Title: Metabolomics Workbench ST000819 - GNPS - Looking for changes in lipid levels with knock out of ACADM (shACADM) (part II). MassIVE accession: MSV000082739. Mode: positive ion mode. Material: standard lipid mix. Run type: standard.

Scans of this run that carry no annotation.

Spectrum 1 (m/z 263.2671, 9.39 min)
peak_mz: 132.1384 263.2693 86.0981 143.0543 203.0777 203.1113 146.1526 101.0098 162.0053 83.0002
abundance: 100 31 13 4 4 3 3 3 2 2

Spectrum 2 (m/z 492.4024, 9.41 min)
peak_mz: 102.1291 492.4037 475.2951 363.1714 419.2343 307.1073 88.1130 149.0209 391.2813 251.0461
abundance: 100 58 10 6 5 3 2 2 2 2

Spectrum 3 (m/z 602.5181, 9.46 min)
peak_mz: 602.5168 88.1133 212.1193 88.0750 525.2064
abundance: 100 40 1 1 1

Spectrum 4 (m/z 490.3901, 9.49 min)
peak_mz: 490.3880 100.1131 455.3401 88.1139 430.2537 455.3738 83.0846 473.3335 455.3103 473.2762
abundance: 100 51 13 12 6 5 4 4 3 3

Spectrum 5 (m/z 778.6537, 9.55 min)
peak_mz: 743.6202 778.6550 473.3285 761.6302 221.0469 725.6085 461.2931 491.3371 237.0426 731.5797
abundance: 100 98 27 17 16 10 6 5 5 4

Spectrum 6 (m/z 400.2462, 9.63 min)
peak_mz: 88.1130 400.2450 271.1542 383.2770 383.2940 102.1282 132.1383 74.0971 339.9818 383.2217
abundance: 100 61 12 11 6 6 5 4 4 3

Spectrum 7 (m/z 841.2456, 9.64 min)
peak_mz: 841.2419 371.1005 355.0672 429.0885 281.0497 445.1199 341.0183 223.0631 297.0829 721.4419
abundance: 100 67 55 25 24 23 16 12 10 9

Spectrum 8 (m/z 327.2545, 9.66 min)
peak_mz: 98.9845 174.9940 250.9997 310.2255 215.0226 88.1130 251.0474 59.0631 153.0686 152.0627
abundance: 100 58 48 37 32 28 27 26 26 25

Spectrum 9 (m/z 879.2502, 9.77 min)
peak_mz: 879.2523 355.0689 371.1006 429.0874 445.1183 281.0505 372.1020 356.0697 341.0164 297.0813
abundance: 100 35 33 15 14 14 11 11 10 6

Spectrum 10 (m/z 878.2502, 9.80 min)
peak_mz: 878.2535 371.0998 355.0690 445.1201 429.0895 341.0152 281.0511 503.1085 297.0826 223.0617
abundance: 100 47 41 23 21 14 13 8 8 7

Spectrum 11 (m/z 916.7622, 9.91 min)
peak_mz: 916.7606 355.0694 371.1008 429.0875 445.1194 356.0697 372.1017 281.0499 341.0175 357.0678
abundance: 100 26 25 11 11 11 11 10 8 7

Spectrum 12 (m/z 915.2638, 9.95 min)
peak_mz: 915.2601 355.0693 371.1006 445.1194 429.0886 281.0509 341.0157 266.9968 297.0831 503.1045
abundance: 100 41 41 21 20 13 10 5 5 5

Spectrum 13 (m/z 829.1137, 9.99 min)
peak_mz: 829.1124 742.0042 88.1132 577.8563 768.9127 769.0438 659.9494 768.8226 664.9134
abundance: 100 31 16 2 1 1 1 1 1

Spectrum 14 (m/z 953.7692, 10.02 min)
peak_mz: 953.7684 371.0999 355.0691 445.1190 429.0883 372.1012 356.0713 281.0497 341.0173 373.0974
abundance: 100 21 21 11 10 10 9 8 6 5

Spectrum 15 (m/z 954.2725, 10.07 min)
peak_mz: 954.2698 355.0697 371.0999 429.0890 372.1000 445.1191 356.0688 357.0666 373.0987 281.0507
abundance: 100 21 19 11 10 10 10 8 8 7

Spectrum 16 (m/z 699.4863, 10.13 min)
peak_mz: 699.4909 601.5153 579.5345 447.2471
abundance: 100 21 16 1

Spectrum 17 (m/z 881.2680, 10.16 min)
peak_mz: 881.2599 577.8099 578.8138 576.8073 608.8588 579.8218 609.8648 610.8704 580.8254 611.8758
abundance: 100 15 12 11 8 8 7 6 5 3

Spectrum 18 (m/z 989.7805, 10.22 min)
peak_mz: 989.7820 355.0696 371.1018 429.0887 445.1204 908.5318 281.0502 341.0186 954.6124 372.0999
abundance: 100 24 23 12 11 10 8 7 6 5

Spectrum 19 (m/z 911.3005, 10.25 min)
peak_mz: 911.3019 607.8502 606.8428 608.8566 610.8699 611.8768 609.8629 612.8848 613.8925 605.8365
abundance: 100 16 15 10 9 9 5 5 2 2

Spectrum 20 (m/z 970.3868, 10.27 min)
peak_mz: 970.3851 845.5405 88.1132 935.6782 905.6287 621.2915 875.5856 863.5496 761.5042 791.5424
abundance: 100 13 8 8 6 4 4 4 2 2

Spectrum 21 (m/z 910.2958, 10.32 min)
peak_mz: 910.2997 606.8460 605.8390 609.8642 607.8506 608.8595 610.8719 611.8792 612.8843 604.8319
abundance: 100 13 11 11 11 8 8 4 2 1

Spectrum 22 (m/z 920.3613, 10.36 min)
peak_mz: 920.3487 615.8956 614.8933 613.8903 616.9027 612.8867 917.3995
abundance: 100 50 47 27 5 2 1

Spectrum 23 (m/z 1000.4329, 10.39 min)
peak_mz: 1000.4293 102.1287 918.2714 100.1125 614.8925 613.8943 101.1101
abundance: 100 11 3 3 1 1 1

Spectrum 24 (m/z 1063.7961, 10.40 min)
peak_mz: 1063.7999 371.0995 355.0701 429.0882 445.1216 341.0155 281.0516 921.2952 923.3345 372.0975
abundance: 100 29 26 17 17 10 6 5 5 4

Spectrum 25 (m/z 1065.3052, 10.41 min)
peak_mz: 1065.2911 922.2974 923.3114 371.1013 921.2959 355.0652 445.1130 920.2769 917.3518 429.0883
abundance: 100 64 17 13 12 10 8 7 7 6

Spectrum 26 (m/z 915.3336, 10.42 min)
peak_mz: 915.3297 611.8788 610.8724 612.8852 613.8905 609.8650 614.8955 912.3853
abundance: 100 43 41 29 12 5 2 1

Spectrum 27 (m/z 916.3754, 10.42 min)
peak_mz: 611.8777 612.8849 613.8910 610.8740 614.8954 913.3999
abundance: 100 94 48 14 6 2

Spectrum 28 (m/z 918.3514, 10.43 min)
peak_mz: 918.3474 613.8900 614.8974 612.8854 611.8793 615.8993 915.4072
abundance: 100 72 18 18 2 1 1

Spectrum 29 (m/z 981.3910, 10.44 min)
peak_mz: 981.3824 923.3099 922.3044 88.1140 964.7101 921.3238 945.3719 281.0452 922.2529 356.0796
abundance: 100 88 21 12 8 6 4 4 4 4

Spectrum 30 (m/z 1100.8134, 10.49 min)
peak_mz: 1100.8094 371.1006 355.0689 445.1189 429.0865 281.0514 341.0182 372.1004 356.0694 503.1052
abundance: 100 18 16 11 9 5 4 4 3 3

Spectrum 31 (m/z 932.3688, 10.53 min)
peak_mz: 932.3640 627.9061 628.9120 611.8779 612.8840 629.9182 613.8908 626.9025 630.9193 610.8705
abundance: 100 18 15 8 8 6 3 2 1 1

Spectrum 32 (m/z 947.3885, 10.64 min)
peak_mz: 947.3892 643.9349 642.9291 644.9404 611.8804 610.8723 612.8854 645.9507 613.8926 641.9219
abundance: 100 15 15 9 8 7 4 3 2 1

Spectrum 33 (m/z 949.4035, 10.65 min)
peak_mz: 949.4012 644.9403 645.9469 612.8859 613.8918 643.9309 646.9528 611.8785 614.8878
abundance: 100 28 14 12 7 2 1 1 1

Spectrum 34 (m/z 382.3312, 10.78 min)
peak_mz: 382.3261 88.1132 102.1289 116.1439 347.2593 365.2948 365.2784 364.2497 295.1660 365.2380
abundance: 100 68 9 6 5 3 3 3 2 2

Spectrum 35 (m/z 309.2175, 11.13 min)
peak_mz: 291.1958 291.9608 274.1398 249.0390 273.1815 102.1273 267.1449 88.1138 59.0636 248.9653
abundance: 100 72 40 39 32 28 23 21 19 19

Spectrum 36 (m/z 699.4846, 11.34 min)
peak_mz: 699.4913 601.5151 579.5333 447.2466 120.9657 429.2334
abundance: 100 22 16 1 1 1

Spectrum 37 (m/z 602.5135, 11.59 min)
peak_mz: 602.5171 88.1134 212.1165 585.4154 441.3713 88.0738
abundance: 100 38 2 1 1 1

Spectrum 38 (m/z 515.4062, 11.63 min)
peak_mz: 329.2142 455.2217 143.0166 88.1128 437.2076 102.1295 413.2707 115.0195 116.1433 55.0209
abundance: 100 89 71 56 29 21 19 15 14 11

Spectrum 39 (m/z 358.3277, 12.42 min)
peak_mz: 341.0934 88.1135 358.3314 256.9648 341.2318 102.1282 229.0397 152.0621 341.1877 341.2671
abundance: 100 27 15 6 5 3 3 3 3 3

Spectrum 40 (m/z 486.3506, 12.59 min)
peak_mz: 486.3531 88.1135 451.3434 132.1400 59.0634 399.2509 102.1279 469.4056 313.2657 116.1442
abundance: 100 33 3 2 2 2 2 2 2 1

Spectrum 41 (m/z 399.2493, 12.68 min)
peak_mz: 399.2511 338.9663 88.1137 256.9625 299.1606 102.1293 381.3124 199.0729 339.1526 89.1176
abundance: 100 33 17 14 14 10 10 7 4 4

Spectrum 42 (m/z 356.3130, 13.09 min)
peak_mz: 88.1133 356.3135 102.1281 227.1277 249.1846 339.3287 339.2100 339.2821 339.2506 339.1798
abundance: 100 92 21 16 9 8 7 6 5 4

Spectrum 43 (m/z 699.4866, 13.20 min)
peak_mz: 699.4893 601.5154 579.5333 429.2386
abundance: 100 21 16 1

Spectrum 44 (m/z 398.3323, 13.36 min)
peak_mz: 398.3274 88.1135 102.1289 381.3321 381.3724 357.1442 116.1436 363.3256 316.1900 381.2938
abundance: 100 42 29 7 5 5 5 3 3 2

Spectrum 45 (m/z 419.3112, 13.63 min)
peak_mz: 419.3146 149.0229 71.0882 293.1730 127.1483 275.1645 384.3196 85.1025 88.1140 358.9579
abundance: 100 56 11 10 10 9 6 6 5 4

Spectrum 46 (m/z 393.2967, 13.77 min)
peak_mz: 393.2921 149.0228 150.0259 151.0284 167.0336 168.0364 281.1655 169.0374 280.1641 333.0234
abundance: 100 56 50 33 7 6 6 6 4 4

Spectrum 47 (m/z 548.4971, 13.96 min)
peak_mz: 548.5037 475.4127 419.3517 149.0598 167.0695 531.4765 107.0496 531.4053 163.1105 205.1199
abundance: 100 91 76 35 21 14 13 9 5 3

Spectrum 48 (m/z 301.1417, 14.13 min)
peak_mz: 180.9783 301.1423 284.1854 241.0356 284.2929 88.1141 284.2673 283.1716 188.9987 266.1812
abundance: 100 88 23 17 15 11 10 8 7 5

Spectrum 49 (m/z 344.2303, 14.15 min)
peak_mz: 327.0771 327.2031 344.2295 327.0081 98.9851 250.9998 174.9910 88.1135 215.0242 309.2056
abundance: 100 27 25 23 9 9 9 8 5 4

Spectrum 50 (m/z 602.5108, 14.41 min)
peak_mz: 602.5158 88.1133 212.1177 414.2709 88.0768 585.4431
abundance: 100 47 2 1 1 1

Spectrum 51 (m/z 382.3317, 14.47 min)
peak_mz: 88.1131 102.1288 365.2870 116.1438 347.3007 365.2491 365.3377 323.2396 329.2336 323.2155
abundance: 100 14 11 6 6 5 5 3 2 2

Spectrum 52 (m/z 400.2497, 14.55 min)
peak_mz: 88.1135 400.2489 383.2783 271.1534 102.1285 339.9698 132.1386 383.2324 74.0983 315.1900
abundance: 100 58 12 8 5 5 3 3 3 2

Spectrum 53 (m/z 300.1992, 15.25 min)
peak_mz: 283.1787 283.2627 88.1134 265.1799 265.2531 283.2265 265.2155 247.2411 247.1687 133.0856
abundance: 100 47 19 18 16 14 14 11 10 10

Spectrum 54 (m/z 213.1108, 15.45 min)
peak_mz: 88.1132 196.1244 127.0862 195.1370 195.1021 171.1089 171.9944 196.0900 197.0966 177.0903
abundance: 100 21 13 11 11 10 9 8 8 7

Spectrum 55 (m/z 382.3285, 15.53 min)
peak_mz: 88.1133 102.1299 365.2781 322.0658 116.1445 347.2921 365.3034 365.3359 295.2061 365.2265
abundance: 100 14 6 6 6 6 6 5 4 4

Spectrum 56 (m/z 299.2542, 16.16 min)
peak_mz: 187.0000 130.9385 243.0632 299.2571 281.2469 282.2776 96.9517 88.1133 238.9368 180.9785
abundance: 100 76 39 26 14 14 12 8 7 7

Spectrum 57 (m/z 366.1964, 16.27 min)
peak_mz: 279.0927 88.1128 366.1981 201.0456 331.2576 349.2068 296.9161 223.1064 349.2961
abundance: 100 54 32 9 3 1 1 1 1

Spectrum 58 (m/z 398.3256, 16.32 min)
peak_mz: 398.3210 88.1134 102.1290 116.1439 363.3221 357.1476 381.3663 381.3317 337.9706 381.2576
abundance: 100 75 47 10 9 9 8 8 8 6

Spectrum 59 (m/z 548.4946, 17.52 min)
peak_mz: 475.4130 548.5021 419.3513 149.0595 167.0700 531.4741 107.0501 531.4036 163.1116 88.1129
abundance: 100 99 81 34 18 16 15 8 5 3

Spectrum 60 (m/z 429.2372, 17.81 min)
peak_mz: 429.2401 88.1136 383.3289 385.0193 368.9147 309.1721 325.0058 322.9471 341.0158 366.9843
abundance: 100 12 10 7 5 5 5 5 5 4

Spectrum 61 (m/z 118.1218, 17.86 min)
peak_mz: 86.0975 118.1238 58.0680 72.0826 101.1206 74.0630 100.1125 59.0749 59.0831 101.0970
abundance: 100 84 18 16 12 7 6 3 2 2

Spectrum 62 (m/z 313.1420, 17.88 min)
peak_mz: 149.0232 91.0556 205.0844 296.2308 296.2508 296.1577 296.2145 59.0622 277.2168 212.1339
abundance: 100 74 24 13 9 8 7 7 6 5

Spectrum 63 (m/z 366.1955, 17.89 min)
peak_mz: 279.0923 88.1133 366.1988 201.0471 324.1920 314.9277 349.2463 296.9172 331.9540 331.2642
abundance: 100 32 30 8 6 4 3 2 2 2

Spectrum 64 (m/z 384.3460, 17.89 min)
peak_mz: 88.1135 367.2767 349.3059 74.0985 255.1178 102.1290 349.2319 297.1921 175.1310 367.3472
abundance: 100 34 16 7 6 5 5 4 4 3

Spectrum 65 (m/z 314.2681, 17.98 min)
peak_mz: 279.2311 297.2426 314.2708 261.2217 243.2116 91.0549 121.1017 95.0867 219.2081 149.0966
abundance: 100 62 55 25 17 8 7 7 7 7

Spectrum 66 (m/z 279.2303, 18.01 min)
peak_mz: 98.9761 158.9961 159.0321 201.0456 149.0225 219.0531 219.0895 219.0173 205.0855 279.2304
abundance: 100 71 54 33 31 25 13 12 5 5

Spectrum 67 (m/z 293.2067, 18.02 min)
peak_mz: 293.2095 256.9651 237.1110 102.1319 98.9761 275.1904 274.9814 214.9489 173.0091 233.0446
abundance: 100 57 9 9 8 6 6 5 5 5

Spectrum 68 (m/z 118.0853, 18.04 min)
peak_mz: 86.0974 118.0865 58.0688 72.0826 101.1212 100.1129 59.0744 74.0641 99.9797 59.0498
abundance: 100 57 30 15 11 7 6 6 3 2

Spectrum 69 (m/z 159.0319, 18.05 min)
peak_mz: 98.9762 141.0908 54.9893 97.0665 159.0335 71.9541 56.9680 55.0243 141.0524 95.0866
abundance: 100 17 14 12 8 6 3 3 2 2

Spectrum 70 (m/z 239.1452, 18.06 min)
peak_mz: 163.0752 105.0348 170.0850 59.0528 98.9769 152.0739 154.0878 197.0953 127.0493 77.0414
abundance: 100 44 16 13 13 12 12 12 11 11

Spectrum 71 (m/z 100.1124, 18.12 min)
peak_mz: 100.1136 55.0578 83.0878 58.0676 53.0434 59.0628 54.9915 58.0301 53.0518 82.0654
abundance: 100 98 78 7 4 3 3 2 2 2

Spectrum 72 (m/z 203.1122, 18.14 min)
peak_mz: 143.0554 82.9993 101.0095 203.1128 143.0194 186.1113 151.0762 123.0799 173.1051 161.0627
abundance: 100 92 89 51 27 18 13 12 11 9

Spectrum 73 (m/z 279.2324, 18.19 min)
peak_mz: 98.9765 158.9960 159.0320 201.0458 219.0527 149.0228 219.0182 219.0890 279.2300 173.0526
abundance: 100 83 49 30 28 24 14 12 5 3

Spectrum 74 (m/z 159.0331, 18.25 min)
peak_mz: 98.9764 54.9884 141.0907 97.0662 159.0326 71.9554 56.9680 116.9865 55.0212 81.0719
abundance: 100 13 11 8 7 5 4 1 1 1

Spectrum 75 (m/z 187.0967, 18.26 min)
peak_mz: 187.0991 123.0814 169.0845 104.9934 145.0985 170.0931 172.0937 151.0742 95.0863 152.0997
abundance: 100 72 57 39 31 30 29 26 25 19

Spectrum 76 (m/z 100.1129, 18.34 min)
peak_mz: 100.1131 83.0873 55.0572 53.0445 58.0688 71.9533 56.9657 83.1133 59.0635
abundance: 100 70 65 6 4 3 2 2 1

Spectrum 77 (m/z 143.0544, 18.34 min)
peak_mz: 59.0633 101.1088 84.0836 102.0916 101.0658 125.0973 125.0628 60.0476 83.0030 82.9952
abundance: 100 80 51 31 21 19 11 10 9 8

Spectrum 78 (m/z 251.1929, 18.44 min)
peak_mz: 149.0230 251.1910 177.0540 149.0592 121.0290 233.1166 59.0531 233.1915 205.1202 209.1844
abundance: 100 98 21 13 13 11 8 8 7 6

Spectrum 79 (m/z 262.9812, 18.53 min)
peak_mz: 143.0549 262.9808 101.0099 203.0754 143.0187 203.1123 82.9996 104.9927 132.1385 162.0062
abundance: 100 89 76 63 61 59 46 34 28 12
